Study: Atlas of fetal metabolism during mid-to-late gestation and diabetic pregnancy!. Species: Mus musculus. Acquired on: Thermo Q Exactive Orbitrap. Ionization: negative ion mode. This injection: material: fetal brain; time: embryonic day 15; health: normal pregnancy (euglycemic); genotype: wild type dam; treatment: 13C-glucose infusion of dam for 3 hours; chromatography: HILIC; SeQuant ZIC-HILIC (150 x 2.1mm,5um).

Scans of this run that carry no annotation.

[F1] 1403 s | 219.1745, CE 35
(133.0645; 1)  (219.1746; 100)

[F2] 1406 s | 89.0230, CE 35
(58.0760; 3)  (59.0125; 3)  (71.0125; 5)  (73.0103; 4)  (89.0230; 100)

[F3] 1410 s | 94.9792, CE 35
(76.9686; 100)  (94.9791; 46)

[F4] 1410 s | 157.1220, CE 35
(52.0730; 2)  (63.9470; 2)  (90.9698; 6)  (113.0594; 10)  (157.1222; 100)

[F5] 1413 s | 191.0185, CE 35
(62.0240; 10)  (85.0280; 21)  (87.0073; 100)  (111.0075; 45)  (166.0529; 25)

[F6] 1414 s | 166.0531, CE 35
(68.9943; 6)  (79.9559; 36)  (80.9637; 4)  (166.0530; 100)

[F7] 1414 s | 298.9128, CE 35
(214.9133; 15)  (232.9242; 10)  (280.9026; 100)  (298.9129; 14)

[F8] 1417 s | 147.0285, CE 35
(65.3801; 40)  (68.3785; 37)  (87.0075; 66)  (92.5008; 48)  (111.6466; 39)
(120.8933; 35)  (137.4380; 42)  (137.5115; 50)  (147.0284; 100)

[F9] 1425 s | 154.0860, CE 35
(52.0180; 5)  (76.0489; 5)  (77.0475; 5)  (82.0281; 6)  (110.0598; 6)
(110.1235; 6)  (130.9421; 5)  (154.0861; 100)

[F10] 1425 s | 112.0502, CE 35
(57.0861; 3)  (68.9943; 37)  (96.9843; 3)  (112.0502; 100)

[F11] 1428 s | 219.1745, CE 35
(219.0814; 1)  (219.1147; 1)  (219.1401; 1)  (219.1746; 100)  (219.2190; 1)
(219.2556; 1)

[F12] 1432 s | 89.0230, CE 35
(71.0124; 4)  (73.0100; 4)  (87.0075; 4)  (89.0230; 100)

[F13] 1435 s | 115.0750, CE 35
(68.9944; 10)  (71.0124; 100)  (71.0487; 12)  (76.8874; 5)  (94.9781; 5)
(94.9843; 5)  (115.0750; 42)

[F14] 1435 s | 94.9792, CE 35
(76.9686; 100)  (94.9791; 47)

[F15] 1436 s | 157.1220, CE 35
(90.9280; 3)  (101.0219; 2)  (113.0595; 13)  (129.0543; 3)  (157.1221; 100)

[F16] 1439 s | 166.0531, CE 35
(68.9943; 6)  (79.9559; 36)  (80.9637; 4)  (166.0530; 100)

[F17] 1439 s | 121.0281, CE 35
(70.0892; 8)  (79.9559; 9)  (93.0330; 24)  (94.9915; 75)  (121.0282; 100)

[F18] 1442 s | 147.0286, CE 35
(68.9942; 43)  (70.0798; 43)  (147.0281; 100)

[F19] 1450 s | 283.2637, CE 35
(224.8206; 1)  (283.2636; 100)

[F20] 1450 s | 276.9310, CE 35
(79.9559; 3)  (182.9314; 3)  (196.0896; 3)  (240.9097; 3)  (258.9198; 19)
(276.9310; 100)

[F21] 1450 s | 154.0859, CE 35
(75.0703; 7)  (97.1364; 6)  (121.8947; 6)  (154.0860; 100)

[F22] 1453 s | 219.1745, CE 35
(219.0920; 1)  (219.1140; 1)  (219.1746; 100)  (219.2173; 1)  (219.2696; 1)

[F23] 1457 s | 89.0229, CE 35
(58.0689; 3)  (71.0125; 4)  (73.0101; 5)  (89.0230; 100)

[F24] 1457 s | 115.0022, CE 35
(68.9943; 12)  (71.0124; 100)  (71.0489; 7)  (115.0023; 14)

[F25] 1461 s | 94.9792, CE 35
(76.9686; 100)  (94.9791; 48)

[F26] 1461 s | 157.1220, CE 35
(51.0043; 2)  (72.0277; 2)  (113.0595; 12)  (157.1221; 100)

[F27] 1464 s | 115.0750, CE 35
(59.0125; 5)  (68.9942; 10)  (71.0124; 100)  (71.0487; 14)  (115.0752; 32)

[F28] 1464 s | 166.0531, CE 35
(68.9943; 7)  (79.9559; 34)  (80.9636; 3)  (166.0530; 100)

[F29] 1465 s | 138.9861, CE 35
(73.0281; 30)  (78.9575; 59)  (78.9734; 11)  (113.9336; 100)

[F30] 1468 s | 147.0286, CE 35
(71.4309; 73)  (75.6603; 73)  (104.7796; 82)  (113.3153; 100)

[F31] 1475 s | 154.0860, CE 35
(53.9602; 4)  (76.9501; 4)  (105.8708; 4)  (110.0605; 5)  (154.0862; 100)

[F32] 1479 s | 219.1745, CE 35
(219.0851; 1)  (219.1155; 1)  (219.1397; 1)  (219.1745; 100)  (219.2192; 1)
(219.2515; 1)

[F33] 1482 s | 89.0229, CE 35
(52.0220; 3)  (59.0123; 4)  (71.0121; 3)  (73.0100; 5)  (89.0230; 100)

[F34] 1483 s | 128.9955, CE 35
(58.9924; 86)  (68.9943; 79)  (85.0279; 9)  (128.9954; 100)

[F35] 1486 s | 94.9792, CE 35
(76.9686; 100)  (94.9791; 52)

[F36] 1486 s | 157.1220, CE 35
(59.0121; 2)  (113.0594; 11)  (113.0965; 4)  (157.1221; 100)

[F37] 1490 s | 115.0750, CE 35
(68.9944; 14)  (71.0124; 100)  (71.0488; 8)  (72.9221; 4)  (115.0752; 37)

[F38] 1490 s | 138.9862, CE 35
(65.9610; 12)  (73.0279; 29)  (78.9576; 45)  (113.9336; 100)

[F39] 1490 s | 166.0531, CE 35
(68.9943; 6)  (79.9558; 34)  (80.9637; 3)  (166.0529; 100)

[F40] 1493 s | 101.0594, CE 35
(54.0826; 9)  (57.0332; 67)  (59.0125; 100)  (59.0238; 33)

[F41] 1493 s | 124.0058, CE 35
(79.1126; 28)  (79.9559; 53)  (124.0060; 100)

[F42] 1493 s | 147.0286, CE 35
(62.4535; 80)  (63.7347; 82)  (67.1387; 100)  (71.0084; 100)  (74.7650; 98)

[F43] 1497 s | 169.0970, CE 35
(71.0124; 7)  (93.9638; 2)  (125.0957; 4)  (140.0704; 3)  (169.0970; 100)

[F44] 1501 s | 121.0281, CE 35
(79.9559; 14)  (82.0525; 8)  (93.0332; 32)  (94.9916; 23)  (119.0150; 9)
(121.0280; 100)

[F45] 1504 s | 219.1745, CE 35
(219.0750; 1)  (219.0969; 1)  (219.1161; 1)  (219.1309; 1)  (219.1745; 100)
(219.2087; 1)  (219.2629; 1)

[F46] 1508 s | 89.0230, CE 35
(56.5236; 4)  (58.3830; 3)  (89.0230; 100)

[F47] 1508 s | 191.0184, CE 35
(75.9339; 15)  (87.0074; 100)  (102.8932; 20)  (166.0532; 33)

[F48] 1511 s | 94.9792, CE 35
(76.9685; 100)  (94.9791; 60)

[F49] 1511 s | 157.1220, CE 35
(87.9147; 3)  (113.0597; 9)  (139.0752; 4)  (157.1221; 100)

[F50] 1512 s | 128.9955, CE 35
(57.0332; 3)  (58.9925; 69)  (59.9957; 3)  (68.9943; 74)  (85.0278; 7)
(128.9954; 100)

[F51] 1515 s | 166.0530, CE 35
(68.9943; 6)  (79.9558; 35)  (80.9637; 3)  (166.0529; 100)

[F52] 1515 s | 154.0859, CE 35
(62.9027; 5)  (110.0599; 6)  (111.9898; 5)  (154.0859; 100)

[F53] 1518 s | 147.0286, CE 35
(50.2081; 65)  (57.0336; 76)  (68.8543; 65)  (76.8648; 74)  (147.0271; 100)

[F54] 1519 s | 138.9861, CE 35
(73.0280; 46)  (78.9576; 80)  (99.8764; 20)  (113.9336; 100)

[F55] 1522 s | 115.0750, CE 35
(55.0607; 4)  (68.9941; 7)  (71.0124; 100)  (71.0487; 10)  (78.9253; 4)
(87.0549; 5)  (92.8568; 5)  (115.0753; 36)

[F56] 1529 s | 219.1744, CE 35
(219.0767; 1)  (219.0987; 1)  (219.1161; 1)  (219.1746; 100)  (219.2099; 1)
(219.2593; 1)

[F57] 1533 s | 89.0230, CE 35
(89.0230; 100)  (89.0415; 20)

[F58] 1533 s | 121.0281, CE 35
(58.9451; 7)  (66.0788; 7)  (79.9556; 10)  (93.0329; 14)  (94.9912; 23)
(121.0280; 100)

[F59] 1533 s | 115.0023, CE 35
(59.0124; 3)  (64.9993; 3)  (68.9943; 10)  (71.0123; 100)  (71.0486; 10)
(113.1101; 3)  (115.0020; 8)

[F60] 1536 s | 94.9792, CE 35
(76.9686; 100)  (94.9791; 60)

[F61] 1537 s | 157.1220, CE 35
(90.9699; 6)  (113.0594; 11)  (113.0956; 4)  (157.1221; 100)

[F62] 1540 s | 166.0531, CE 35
(68.9943; 7)  (79.9559; 37)  (80.9637; 3)  (122.9660; 1)  (166.0530; 100)

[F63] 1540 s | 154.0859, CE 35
(66.6759; 5)  (70.5064; 5)  (91.3274; 5)  (104.2949; 5)  (127.0247; 11)
(127.0756; 7)  (127.6119; 6)  (154.0861; 100)

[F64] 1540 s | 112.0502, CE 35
(64.7673; 3)  (68.9943; 38)  (75.6513; 3)  (93.7285; 3)  (95.5314; 3)
(107.7384; 3)  (108.6532; 3)  (112.0503; 100)

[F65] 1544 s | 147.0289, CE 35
(70.9639; 57)  (75.0071; 69)  (132.0819; 55)  (147.0275; 100)

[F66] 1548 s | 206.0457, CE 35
(79.9559; 7)  (166.0530; 100)

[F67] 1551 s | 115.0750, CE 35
(60.0455; 5)  (68.9943; 14)  (69.0534; 5)  (71.0124; 100)  (71.0488; 14)
(115.0751; 37)

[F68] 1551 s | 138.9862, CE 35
(62.3516; 19)  (67.6327; 19)  (73.0281; 46)  (78.9575; 100)  (89.6649; 21)
(113.9337; 91)

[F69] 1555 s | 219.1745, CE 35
(219.0854; 1)  (219.1147; 1)  (219.1306; 1)  (219.1746; 100)  (219.2511; 1)

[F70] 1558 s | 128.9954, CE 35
(58.9925; 77)  (68.9943; 70)  (69.0473; 3)  (85.0279; 11)  (128.9954; 100)

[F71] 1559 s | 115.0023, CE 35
(68.9943; 6)  (71.0124; 100)  (71.0485; 7)  (108.1226; 4)  (115.0023; 8)

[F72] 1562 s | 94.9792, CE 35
(76.9686; 100)  (94.9791; 65)

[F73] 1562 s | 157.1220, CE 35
(74.9186; 3)  (90.9698; 6)  (92.9916; 3)  (102.8900; 3)  (113.0594; 17)
(128.8400; 3)  (157.1221; 100)

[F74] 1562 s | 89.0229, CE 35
(73.0101; 6)  (75.9166; 4)  (89.0230; 100)
